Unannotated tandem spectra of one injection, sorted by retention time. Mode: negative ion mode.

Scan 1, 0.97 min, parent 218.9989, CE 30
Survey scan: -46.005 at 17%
172.9922,100.0 142.9828,42.1 173.9959,13.0 170.9769,10.5 114.9873,9.6 191.0040,3.3 143.9838,3.3 171.9783,2.3

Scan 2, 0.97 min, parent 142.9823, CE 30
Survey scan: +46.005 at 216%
114.9874,100.0 142.9829,15.7 115.9880,14.5 117.1087,7.7 103.1019,7.4 59.9506,7.0

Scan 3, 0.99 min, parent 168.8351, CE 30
168.8347,100.0 99.1388,1.7 140.9232,1.7 112.9438,1.4

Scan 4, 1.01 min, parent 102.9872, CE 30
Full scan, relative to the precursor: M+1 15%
69.7156,100.0 97.7153,26.9 74.9926,21.3 58.9931,17.0 62.0497,12.9 93.4472,11.8 60.3715,11.7 88.3878,11.3

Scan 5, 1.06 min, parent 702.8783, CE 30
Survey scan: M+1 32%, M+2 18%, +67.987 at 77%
226.9659,100.0 158.9780,69.6 294.9531,17.9 112.9837,11.4 227.9677,8.8 159.9785,5.0 142.9944,3.6 248.9587,2.7 295.9551,2.2

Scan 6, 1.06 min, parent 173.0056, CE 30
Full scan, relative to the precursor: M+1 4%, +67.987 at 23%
75.0074,100.0 105.0178,20.7

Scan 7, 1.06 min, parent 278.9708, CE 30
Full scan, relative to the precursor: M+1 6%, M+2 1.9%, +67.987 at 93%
75.0074,100.0 142.9959,45.1 112.9848,7.1

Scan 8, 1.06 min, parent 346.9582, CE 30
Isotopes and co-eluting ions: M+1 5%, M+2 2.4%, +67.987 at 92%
142.9943,100.0 75.0075,51.6 112.9838,17.9 210.9702,2.3

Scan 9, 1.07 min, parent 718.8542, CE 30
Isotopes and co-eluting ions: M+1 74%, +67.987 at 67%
174.9556,100.0 242.9441,98.3 226.9656,75.9 112.9847,50.4 158.9777,49.7 446.8499,35.6 378.8554,19.9 310.9302,15.7 227.9681,10.4 180.9715,8.5 142.9959,8.5 248.9624,6.7 429.4046,5.7 294.9532,5.3

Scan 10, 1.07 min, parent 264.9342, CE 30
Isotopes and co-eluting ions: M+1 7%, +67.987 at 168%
112.9848,100.0 61.9871,2.9 113.9870,2.4

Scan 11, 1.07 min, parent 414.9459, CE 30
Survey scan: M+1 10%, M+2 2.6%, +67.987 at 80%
142.9958,100.0 75.0074,45.7 112.9849,20.9 210.9702,2.2

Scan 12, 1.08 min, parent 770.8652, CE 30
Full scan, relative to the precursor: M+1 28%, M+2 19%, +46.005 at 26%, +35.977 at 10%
226.9660,100.0 158.9780,59.0 294.9536,28.4 112.9838,27.6 227.9680,9.1 142.9940,6.0 248.9587,5.7 159.9789,5.1 180.9715,4.1 210.9818,2.6 362.9386,2.4

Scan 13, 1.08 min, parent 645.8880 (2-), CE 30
112.9837,100.0 226.9659,36.9 158.9777,35.2 248.9587,32.7 180.9715,22.5 238.9324,22.3 412.8835,18.6 480.8652,18.4 102.9553,14.7 316.9483,14.0 294.9535,13.7 548.8627,13.0 374.9067,11.9 442.8889,11.5

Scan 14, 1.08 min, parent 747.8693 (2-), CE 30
112.9837,100.0 248.9589,44.7 226.9659,40.5 158.9779,38.9 548.8628,36.3 316.9500,27.3 480.8672,24.2 180.9715,23.4 412.8823,21.5 616.8386,18.2 294.9538,16.4 362.9382,12.3 384.9353,12.1 322.9025,8.9

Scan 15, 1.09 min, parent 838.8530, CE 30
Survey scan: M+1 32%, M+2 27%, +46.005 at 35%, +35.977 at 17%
226.9654,100.0 112.9847,68.8 158.9777,47.3 294.9529,36.1 412.8813,19.1 180.9715,12.8 248.9625,11.7 142.9959,10.6 75.0074,7.3 362.9452,6.9 344.8968,6.3 227.9681,5.6 72.9455,5.0 480.8771,4.8

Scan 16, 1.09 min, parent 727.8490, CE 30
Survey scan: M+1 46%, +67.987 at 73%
112.9846,100.0 408.8226,14.7 478.8034,14.0 410.8214,12.3 180.9715,9.6 102.9551,9.3 526.7579,8.7 476.8122,8.4 248.9625,8.3 494.8159,8.2 470.8253,7.9 452.8126,7.8 508.7591,7.5 384.8212,6.2

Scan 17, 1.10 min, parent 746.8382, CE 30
92.9266,100.0 94.9234,66.2 102.9550,50.2 112.9848,47.1 96.9681,43.0 78.9574,31.8 104.9526,13.1 542.7306,11.7 650.6923,8.3 154.9275,8.0 235.1357,7.2 64.9744,5.3

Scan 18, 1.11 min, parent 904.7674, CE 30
92.9267,100.0 94.9236,69.1 102.9551,38.4 104.9526,13.5 112.9837,12.1 96.9683,10.2 78.9574,9.9 564.0627,4.7 761.3316,4.7 214.1060,4.2 120.1202,4.1

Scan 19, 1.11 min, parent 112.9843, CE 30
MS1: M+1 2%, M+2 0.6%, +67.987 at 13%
68.9943,100.0 78.7137,82.5

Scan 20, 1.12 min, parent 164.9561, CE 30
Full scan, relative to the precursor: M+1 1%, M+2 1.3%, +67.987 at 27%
96.9683,100.0 78.9574,14.9

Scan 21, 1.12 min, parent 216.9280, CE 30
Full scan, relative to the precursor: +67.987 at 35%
96.9683,100.0 78.9574,29.5 198.9160,10.7

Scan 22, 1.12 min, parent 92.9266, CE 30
92.9267,100.0

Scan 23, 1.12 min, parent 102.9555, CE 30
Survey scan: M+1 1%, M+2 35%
74.9606,100.0 102.9551,62.7 76.6215,51.3

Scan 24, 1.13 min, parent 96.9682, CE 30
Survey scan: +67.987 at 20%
78.9574,100.0 96.9684,17.1

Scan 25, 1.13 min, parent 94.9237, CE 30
94.9236,100.0 69.7494,6.4 86.9428,0.8

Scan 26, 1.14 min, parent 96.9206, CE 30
78.9574,100.0

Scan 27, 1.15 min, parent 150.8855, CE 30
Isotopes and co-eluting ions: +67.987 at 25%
92.9267,100.0

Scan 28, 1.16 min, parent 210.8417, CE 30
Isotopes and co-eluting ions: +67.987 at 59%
94.9236,100.0 92.9267,96.5 152.8824,3.2

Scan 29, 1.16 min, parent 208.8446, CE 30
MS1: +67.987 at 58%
92.9267,100.0 150.8856,2.2

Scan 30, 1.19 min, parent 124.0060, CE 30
124.0056,100.0 79.9557,47.5 69.7622,15.2 66.2047,2.5 70.4380,2.4 98.0285,2.4 56.4165,2.3 55.5214,2.1

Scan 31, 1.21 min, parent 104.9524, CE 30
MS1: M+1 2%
72.9916,100.0 63.9324,18.5 54.9819,17.2 75.0074,16.9

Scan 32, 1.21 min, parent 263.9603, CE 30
94.9235,100.0 168.0259,25.3 145.0614,23.2 225.9861,13.5 96.9211,10.4 146.0443,10.0 227.9842,9.9 206.9673,7.5 70.0716,6.0 92.9267,4.8 78.9574,4.1 203.0203,3.7 205.0159,3.4 206.0024,2.1

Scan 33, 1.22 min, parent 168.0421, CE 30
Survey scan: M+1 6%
78.9574,100.0 100.0390,7.0 94.9235,5.4 96.9682,4.2 92.9267,4.0

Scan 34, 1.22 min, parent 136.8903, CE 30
136.8910,100.0 78.9575,51.9 113.0441,1.2

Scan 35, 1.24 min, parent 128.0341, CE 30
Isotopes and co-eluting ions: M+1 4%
128.0344,100.0 70.0766,5.7 82.0281,4.6

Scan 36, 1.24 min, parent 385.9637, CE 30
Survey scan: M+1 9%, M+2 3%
146.0443,100.0 287.9876,92.8 78.9573,27.2 92.9266,16.5 96.9682,15.1 128.0343,11.8 234.8690,7.9 168.0260,7.3 266.0058,6.9 292.8268,6.6 198.9185,6.2 102.0545,5.5 251.9661,5.0 309.9706,3.4

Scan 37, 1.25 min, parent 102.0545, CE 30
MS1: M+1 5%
102.0545,100.0 70.5463,14.1 59.0125,5.7

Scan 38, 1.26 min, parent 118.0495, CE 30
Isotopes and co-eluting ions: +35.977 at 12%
69.6369,100.0 74.0234,70.9 72.0074,51.4 118.0495,22.5 68.4050,15.6 93.7822,14.2

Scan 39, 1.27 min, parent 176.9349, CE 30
78.9574,100.0 176.9347,46.1 158.9247,38.6

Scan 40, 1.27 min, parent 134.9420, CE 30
75.0075,100.0 96.9682,23.1 72.9916,12.7 117.0174,11.3 59.0125,5.2

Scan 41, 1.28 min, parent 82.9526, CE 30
82.9526,100.0 66.9575,5.3

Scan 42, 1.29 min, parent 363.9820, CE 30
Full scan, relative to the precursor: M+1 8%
96.9683,100.0 198.9159,87.9 124.0056,40.0 216.9269,34.4 146.0443,32.9 78.9574,21.8 145.0599,9.1 70.0132,7.7 243.9642,7.2 245.0449,5.7 92.9267,5.5 94.9236,5.1 266.0059,4.8 217.0814,4.1

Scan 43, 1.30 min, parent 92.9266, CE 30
92.9267,100.0 72.0445,1.9 60.0369,1.6

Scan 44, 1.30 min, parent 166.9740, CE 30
78.9574,100.0 92.9266,3.9 88.0388,2.5

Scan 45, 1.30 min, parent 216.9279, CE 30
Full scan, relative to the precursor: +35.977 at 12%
96.9683,100.0 78.9574,31.3 198.9183,9.7

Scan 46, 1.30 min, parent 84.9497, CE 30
84.9501,100.0 68.9546,4.9

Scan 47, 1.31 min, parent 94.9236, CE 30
94.9236,100.0 72.0080,2.2 79.4999,1.9 66.5061,1.7 58.6384,1.4

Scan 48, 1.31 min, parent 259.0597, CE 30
96.9683,100.0 78.9574,56.0 138.9139,45.3 119.0339,19.0 198.9187,13.4 223.8301,13.3 101.0229,12.2 221.8330,10.0 89.0225,8.5 59.0125,8.4 100.0391,7.8 128.0331,6.2 113.0338,5.7 72.0747,5.5

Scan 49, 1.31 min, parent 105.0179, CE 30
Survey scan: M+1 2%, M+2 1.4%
105.0179,100.0 72.9917,60.9 59.0125,18.4 75.0074,14.5 50.9750,1.5

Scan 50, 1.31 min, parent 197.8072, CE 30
197.8081,100.0 162.8379,82.0 160.8402,28.6 78.9574,26.0 96.9682,1.8

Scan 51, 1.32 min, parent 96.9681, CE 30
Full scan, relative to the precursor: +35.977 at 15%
78.9574,100.0 96.9683,17.3

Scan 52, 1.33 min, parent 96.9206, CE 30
78.9574,100.0

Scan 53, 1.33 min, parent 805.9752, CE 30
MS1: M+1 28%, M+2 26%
364.8605,100.0 92.9265,35.9 262.9098,33.2 322.8485,32.4 503.9502,28.5 94.9236,28.1 607.0330,27.0 436.8859,20.1 401.9940,19.7 282.0366,19.5 650.0316,16.8 628.0627,13.6 424.8834,12.5 78.9574,12.3

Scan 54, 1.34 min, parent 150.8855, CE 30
92.9267,100.0

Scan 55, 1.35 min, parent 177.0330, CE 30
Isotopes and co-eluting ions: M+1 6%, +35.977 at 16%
78.9574,100.0 143.0446,57.6 158.9246,36.4 74.0234,24.8 99.0546,22.2 58.0283,13.4 131.0450,8.3 101.0037,4.5 133.0295,2.6 146.0259,2.3 144.0478,2.2 97.0390,2.0

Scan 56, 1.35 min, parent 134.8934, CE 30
134.8927,100.0 75.0074,7.5 96.9683,3.2 107.0350,1.8 72.9437,1.1

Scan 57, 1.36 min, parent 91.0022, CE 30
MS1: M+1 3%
72.9916,100.0 72.3150,47.0

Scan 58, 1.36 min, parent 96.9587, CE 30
78.9574,100.0

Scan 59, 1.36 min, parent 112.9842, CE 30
68.9943,100.0 112.9837,4.8 73.1385,3.2 96.9747,3.1 62.2262,2.8 57.5590,2.8 59.7153,2.8

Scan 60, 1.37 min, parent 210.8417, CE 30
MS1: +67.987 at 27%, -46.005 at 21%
92.9267,100.0 94.9236,95.8 152.8829,2.5 124.0055,2.4

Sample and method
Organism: Homo sapiens
Acquired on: Agilent 6545 QTOF
Extract: 80% methanol
Strain: MDA-MB-231
Material: breast cancer cells
Genotype: control (empty vector)
Sample: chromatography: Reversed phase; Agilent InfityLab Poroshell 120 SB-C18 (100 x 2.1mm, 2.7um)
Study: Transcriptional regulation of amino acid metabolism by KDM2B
